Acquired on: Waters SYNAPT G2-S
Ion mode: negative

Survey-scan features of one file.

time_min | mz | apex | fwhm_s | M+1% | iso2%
1.79 | 167.035 | 2.4e3 | 6 | - | -
1.79 | 413.109 | 2.3e3 | 4 | - | -
1.79 | 317.136 | 1.9e3 | 5 | - | -
1.79 | 230.997 | 1.8e3 | 4 | - | -
1.80 | 295.130 | 7.8e4 | 3 | 13 | -
1.80 | 161.045 | 4.2e4 | 3 | 7 | -
1.80 | 144.066 | 3.0e4 | 3 | - | -
1.80 | 220.065 | 1.6e4 | 3 | - | -
1.80 | 232.976 | 8.5e3 | 6 | - | -
1.80 | 101.024 | 6.0e3 | 3 | - | -
1.80 | 337.028 | 5.5e3 | 4 | 15 | -
1.80 | 343.104 | 2.6e3 | 4 | - | -
1.80 | 178.984 | 2.5e3 | 8 | - | -
1.80 | 329.087 | 2.1e3 | 5 | - | -
1.80 | 143.035 | 2.1e3 | 4 | - | -
1.80 | 449.095 | 1.9e3 | 5 | - | -
1.82 | 357.083 | 7.7e4 | 6 | - | -
1.82 | 244.029 | 3.1e4 | 6 | - | -
1.82 | 214.072 | 1.8e4 | 7 | - | -
1.82 | 255.051 | 9.6e3 | 4 | - | -
1.82 | 477.089 | 7.1e3 | 3 | - | -
1.82 | 287.125 | 6.0e3 | 3 | - | -
1.82 | 220.976 | 4.2e3 | 6 | - | -
1.82 | 164.071 | 3.8e3 | 6 | - | -
1.82 | 179.037 | 1.9e3 | 5 | - | -
1.84 | 218.103 | 8.2e4 | 6 | - | -
1.84 | 380.063 | 2.5e4 | 11 | 19 | 3
1.84 | 199.007 | 1.0e4 | 4 | - | -
1.84 | 183.030 | 6.0e3 | 5 | - | -
1.84 | 206.997 | 5.0e3 | 5 | - | -
1.84 | 131.035 | 4.1e3 | 5 | - | -
1.84 | 313.093 | 4.0e3 | 4 | - | -
1.84 | 139.040 | 2.9e3 | 6 | - | -
1.84 | 186.077 | 2.9e3 | 9 | - | -
1.84 | 279.108 | 2.8e3 | 6 | - | -
1.84 | 329.052 | 2.5e3 | 6 | - | -
1.84 | 241.000 | 2.2e3 | 4 | - | -
1.84 | 274.093 | 2.0e3 | 5 | - | -
1.84 | 396.131 | 1.9e3 | 5 | - | -
1.84 | 258.044 | 1.8e3 | 5 | - | -
1.84 | 373.080 | 1.8e3 | 7 | - | -
1.87 | 315.072 | 3.9e4 | 8 | 13 | 3
1.87 | 233.012 | 3.6e4 | 6 | 9 | -
1.87 | 128.035 | 1.3e4 | 5 | - | -
1.87 | 242.012 | 9.7e3 | 4 | - | -
1.87 | 165.032 | 7.4e3 | 5 | - | -
1.87 | 208.064 | 6.8e3 | 4 | - | -
1.87 | 277.119 | 4.7e3 | 6 | - | -
1.87 | 271.130 | 4.2e3 | 7 | - | -
1.87 | 249.007 | 3.6e3 | 5 | - | -
1.87 | 153.055 | 3.0e3 | 7 | - | -
1.87 | 197.045 | 2.5e3 | 5 | - | -
1.87 | 277.002 | 2.3e3 | 8 | - | -
1.87 | 339.074 | 2.0e3 | 6 | - | -
1.87 | 275.113 | 1.9e3 | 8 | - | -
1.87 | 366.083 | 1.9e3 | 7 | - | -
1.87 | 270.109 | 1.9e3 | 5 | - | -
1.88 | 274.002 | 3.0e4 | 5 | - | -
1.88 | 247.028 | 1.6e4 | 3 | - | -
1.88 | 303.072 | 1.0e4 | 5 | 14 | -
1.88 | 218.997 | 9.5e3 | 6 | - | -
1.88 | 328.068 | 9.1e3 | 3 | - | -
1.88 | 355.151 | 3.0e3 | 7 | - | -
1.88 | 305.034 | 2.5e3 | 5 | - | -
1.90 | 216.981 | 1.4e4 | 4 | 8 | -
1.90 | 137.024 | 2.8e3 | 4 | - | -
1.90 | 254.103 | 1.9e3 | 3 | - | -
1.90 | 278.070 | 1.9e3 | 8 | - | -
1.92 | 261.007 | 2.5e5 | 4 | 6 | 3
1.92 | 217.017 | 1.0e5 | 3 | 8 | 3
1.92 | 204.030 | 6.7e4 | 4 | 8 | -
1.92 | 160.040 | 6.2e4 | 4 | 8 | -
1.92 | 204.981 | 1.4e4 | 4 | 8 | -
1.92 | 232.976 | 1.3e4 | 4 | 10 | -
1.92 | 137.060 | 8.5e3 | 8 | - | -
1.92 | 308.080 | 7.7e3 | 5 | - | -
1.92 | 125.024 | 4.6e3 | 5 | - | -
1.92 | 282.989 | 3.9e3 | 4 | - | -
1.92 | 153.019 | 3.1e3 | 7 | - | -
1.92 | 336.072 | 3.1e3 | 4 | - | -
1.92 | 227.103 | 2.5e3 | 9 | - | -
1.93 | 246.992 | 8.9e4 | 5 | 7 | 3
1.93 | 272.060 | 1.7e4 | 5 | 13 | -
1.93 | 167.035 | 1.1e4 | 4 | - | -
1.93 | 276.055 | 7.7e3 | 4 | - | -
1.93 | 369.083 | 5.5e3 | 3 | - | -
1.93 | 203.001 | 4.1e3 | 6 | - | -
1.93 | 415.088 | 2.9e3 | 4 | - | -
1.93 | 123.045 | 2.4e3 | 6 | - | -
1.93 | 285.145 | 1.9e3 | 4 | - | -
1.95 | 285.059 | 7.6e3 | 6 | - | -
1.95 | 284.125 | 4.3e3 | 4 | - | -
1.95 | 274.039 | 4.0e3 | 4 | - | -
1.95 | 302.135 | 3.1e3 | 4 | - | -
1.95 | 308.117 | 3.1e3 | 4 | - | -
1.95 | 291.099 | 2.4e3 | 3 | - | -
1.95 | 267.098 | 2.3e3 | 6 | - | -
1.97 | 202.018 | 6.0e4 | 4 | - | -
1.97 | 181.050 | 3.1e4 | 3 | 9 | -
1.97 | 371.098 | 2.0e4 | 6 | - | -
